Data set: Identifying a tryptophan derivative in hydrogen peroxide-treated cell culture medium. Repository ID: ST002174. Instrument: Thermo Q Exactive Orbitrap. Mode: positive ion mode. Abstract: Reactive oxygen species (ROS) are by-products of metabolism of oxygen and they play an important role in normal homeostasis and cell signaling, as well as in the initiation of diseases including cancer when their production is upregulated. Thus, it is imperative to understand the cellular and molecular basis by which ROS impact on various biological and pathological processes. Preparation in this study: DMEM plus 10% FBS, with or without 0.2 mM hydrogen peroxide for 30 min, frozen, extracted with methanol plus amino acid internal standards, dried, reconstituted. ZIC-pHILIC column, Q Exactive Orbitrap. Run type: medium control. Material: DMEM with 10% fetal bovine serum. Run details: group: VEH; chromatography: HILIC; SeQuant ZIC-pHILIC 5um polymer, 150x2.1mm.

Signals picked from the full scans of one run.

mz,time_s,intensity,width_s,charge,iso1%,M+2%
193.094,795,7.1e4,70,-,-,-
217.061,795,5.9e4,11,-,-,-
291.129,795,3.5e4,12,-,-,-
145.013,798,3.2e4,71,-,-,-
364.064,800,3.8e4,15,-,-,-
212.152,802,7.0e4,10,-,-,-
184.119,802,6.7e4,7,-,-,-
347.179,805,3.0e5,11,1,6,-
161.128,806,9.3e4,31,-,-,-
261.036,806,6.9e4,13,-,-,-
283.018,806,5.3e4,14,-,-,-
309.165,808,3.3e5,12,1,10,-
138.058,808,3.1e5,10,-,-,-
430.104,808,2.3e5,13,-,-,-
201.039,808,2.3e5,10,-,-,-
454.093,808,1.6e5,14,-,-,-
458.100,808,1.4e5,13,-,-,-
427.094,808,1.4e5,13,1,43,7
199.032,808,1.3e5,10,-,-,-
179.057,808,1.1e5,10,-,-,-
200.035,808,8.6e4,10,-,-,-
431.101,808,8.1e4,14,-,-,-
295.149,808,7.9e4,13,-,-,-
136.052,808,7.7e4,10,-,-,-
202.042,808,7.3e4,12,-,-,-
177.050,808,6.6e4,10,-,-,-
124.041,808,6.4e4,54,-,-,-
317.179,808,6.3e4,12,-,-,-
134.045,808,5.7e4,12,-,-,-
178.054,808,5.6e4,12,-,-,-
180.060,808,5.1e4,13,-,-,-
278.063,808,4.5e4,13,-,-,-
219.019,808,4.5e4,10,-,-,-
452.086,808,4.3e4,13,-,-,-
137.055,808,3.8e4,12,-,-,-
456.093,808,3.5e4,14,-,-,-
163.053,808,3.1e4,9,-,-,-
449.076,808,3.0e4,13,-,-,-
291.154,808,2.9e4,14,-,-,-
135.048,808,2.8e4,13,-,-,-
225.015,809,3.0e4,13,-,-,-
429.101,811,5.8e4,13,-,-,-
406.188,812,7.7e4,35,2,35,-
243.026,812,6.9e4,12,-,-,-
433.108,812,4.5e4,14,-,-,-
431.108,812,2.7e4,14,-,-,-
442.146,814,5.6e4,13,1,21,-
260.052,814,3.7e4,11,-,-,-
141.051,821,1.7e5,56,-,-,-
142.948,822,2.9e5,38,-,-,-
128.954,822,1.7e5,42,-,-,-
220.925,822,9.1e4,39,-,-,-
217.950,822,6.2e4,36,-,-,-
262.906,822,3.2e4,22,-,-,-
300.891,822,3.2e4,35,-,-,-
239.931,822,2.9e4,24,-,-,-
194.154,823,3.5e4,51,-,-,-
254.938,823,2.7e4,46,-,-,-
176.961,825,1.4e5,45,-,-,-
218.984,825,9.4e4,39,-,-,-
164.930,825,7.4e4,24,-,-,-
122.007,825,4.5e4,42,-,-,-
198.943,826,6.6e4,42,-,-,-
137.984,826,5.1e4,40,-,-,-
317.096,826,4.0e4,17,-,-,-
291.101,826,3.3e4,19,-,-,-
120.972,826,2.7e4,27,-,-,-
328.085,826,2.7e4,21,-,-,-
290.097,828,4.2e4,21,-,-,-
201.972,828,3.4e4,25,-,-,-
311.118,828,2.7e4,18,-,-,-
313.125,829,1.0e5,18,-,-,-
293.107,829,1.0e5,18,1,24,-
203.006,829,9.4e4,40,-,-,-
343.090,830,9.9e4,12,1,25,-
367.079,830,7.0e4,11,-,-,-
340.080,830,4.7e4,14,-,-,-
292.104,830,2.9e4,15,-,-,-
144.951,830,2.7e4,10,-,-,-
342.087,830,2.6e4,12,-,-,-
145.985,832,7.9e4,422,-,-,-
142.938,836,7.9e4,12,-,-,-
261.036,836,5.6e4,14,-,-,-
249.664,837,6.4e4,16,-,-,-
247.658,837,5.0e4,19,-,-,-
246.153,837,3.4e4,19,-,-,-
74.109,837,3.0e4,16,-,-,-
363.134,837,2.9e4,10,-,-,-
214.098,839,8.0e4,45,-,-,-
248.661,839,5.1e4,20,-,-,-
186.077,839,4.6e4,31,-,-,-
74.085,839,4.0e4,25,-,-,-
103.956,839,3.4e4,128,-,-,-
166.086,839,3.4e4,67,-,-,-
248.160,839,3.1e4,15,-,-,-
249.163,839,2.8e4,15,-,-,-
362.130,839,2.6e4,12,-,-,-
212.038,840,1.4e5,13,1,8,-
184.027,840,8.8e4,13,-,-,-
184.118,840,8.2e4,15,-,-,-
247.156,840,7.1e4,17,-,-,-
644.171,840,4.3e4,21,-,-,-
246.655,840,3.7e4,19,-,-,-
245.150,840,3.4e4,16,-,-,-
245.651,840,2.9e4,10,-,-,-
226.179,840,2.7e4,119,-,-,-
363.183,840,2.7e4,120,-,-,-
212.150,843,1.3e5,9,-,-,-
312.197,843,1.1e5,8,-,-,-
311.998,843,1.1e5,17,-,-,-
310.995,843,5.2e4,8,2,32,-
383.217,843,2.9e4,49,-,-,-
645.174,845,2.9e5,21,1,11,8
614.160,845,1.9e5,17,-,-,-
311.593,845,1.4e5,16,-,-,-
307.581,845,1.4e5,16,-,-,-
294.154,845,8.4e4,245,-,-,-
311.194,845,6.1e4,16,2,36,-
623.470,845,4.9e4,13,-,-,-
338.341,845,4.0e4,112,-,-,-
283.122,845,3.4e4,15,-,-,-
639.153,845,3.4e4,17,-,-,-
621.461,845,3.2e4,17,-,-,-
309.688,845,3.2e4,16,-,-,-
485.119,845,3.1e4,13,-,-,-
720.155,845,2.9e4,17,-,-,-
308.086,846,3.2e5,16,-,-,-
489.132,846,2.2e5,16,1,17,11
613.158,846,2.2e5,15,-,-,-
308.080,846,1.3e5,15,-,-,-
685.106,846,1.1e5,16,-,-,-
641.160,846,9.4e4,21,-,-,-
164.981,846,7.4e4,36,-,-,-
303.586,846,6.7e4,15,-,-,-
194.084,846,6.6e4,68,1,16,-
487.126,846,6.0e4,16,1,37,-
285.129,846,6.0e4,13,-,-,-
277.102,846,5.5e4,16,-,-,-
172.116,846,5.0e4,94,-,-,-
665.175,846,4.4e4,12,-,-,-
74.108,846,3.8e4,26,-,-,-
302.583,846,3.4e4,16,-,-,-
282.119,846,3.4e4,13,-,-,-
133.060,846,3.2e4,15,-,-,-
290.145,846,2.9e4,15,-,-,-
307.083,848,3.5e5,15,2,63,-
614.158,848,1.8e5,17,-,-,-
162.984,848,1.2e5,155,-,-,-
287.136,848,1.0e5,15,-,-,-
280.081,848,9.4e4,17,-,-,-
313.598,848,8.7e4,16,2,30,-
687.102,848,7.9e4,15,1,26,71
303.523,848,7.1e4,13,-,-,-
667.181,848,7.0e4,13,-,-,-
184.119,848,6.9e4,25,-,-,-
683.099,848,6.8e4,12,1,35,-
623.478,848,5.2e4,13,-,-,-
343.056,848,4.7e4,15,-,-,-
622.915,848,4.0e4,15,-,-,-
484.115,848,3.6e4,13,-,-,-
121.958,848,3.6e4,33,-,-,-
331.072,848,3.3e4,20,-,-,-
386.105,848,3.3e4,11,-,-,-
278.576,848,2.9e4,12,-,-,-
342.052,848,2.8e4,15,-,-,-
245.070,848,2.8e4,16,-,-,-
638.150,848,2.8e4,21,-,-,-
621.470,848,2.7e4,12,-,-,-
620.904,848,2.6e4,16,-,-,-
615.165,849,2.1e5,15,-,-,-
643.168,849,1.6e5,21,-,-,-
721.159,849,1.5e5,20,1,14,16
719.152,849,9.4e4,19,-,-,-
640.157,849,9.3e4,20,-,-,-
615.152,849,7.9e4,15,-,-,-
355.073,849,7.4e4,15,-,-,-
642.164,849,6.8e4,19,-,-,-
279.078,849,6.2e4,16,2,25,-
716.142,849,5.3e4,17,-,-,-
124.041,849,5.1e4,32,-,-,-
622.906,849,5.1e4,17,-,-,-
344.071,849,4.3e4,15,-,-,-
263.679,849,3.9e4,24,-,-,-
681.092,849,3.7e4,13,1,40,-
215.094,849,3.5e4,41,-,-,-
680.088,849,3.3e4,17,-,-,-
364.268,849,3.1e4,42,-,-,-
278.075,849,2.9e4,17,-,-,-
273.580,849,2.8e4,13,-,-,-
661.137,849,2.7e4,19,-,-,-
212.151,851,1.4e5,18,-,-,-
166.980,851,5.2e4,24,-,-,-
228.195,851,4.3e4,549,-,-,-
717.145,852,4.2e4,19,1,69,-
351.088,852,2.8e4,12,-,-,-
566.170,853,4.0e4,11,-,-,-
743.141,853,3.8e4,26,-,-,-
741.133,853,2.8e4,24,-,-,-
194.117,855,3.5e4,153,-,-,-
261.170,855,3.1e4,25,-,-,-
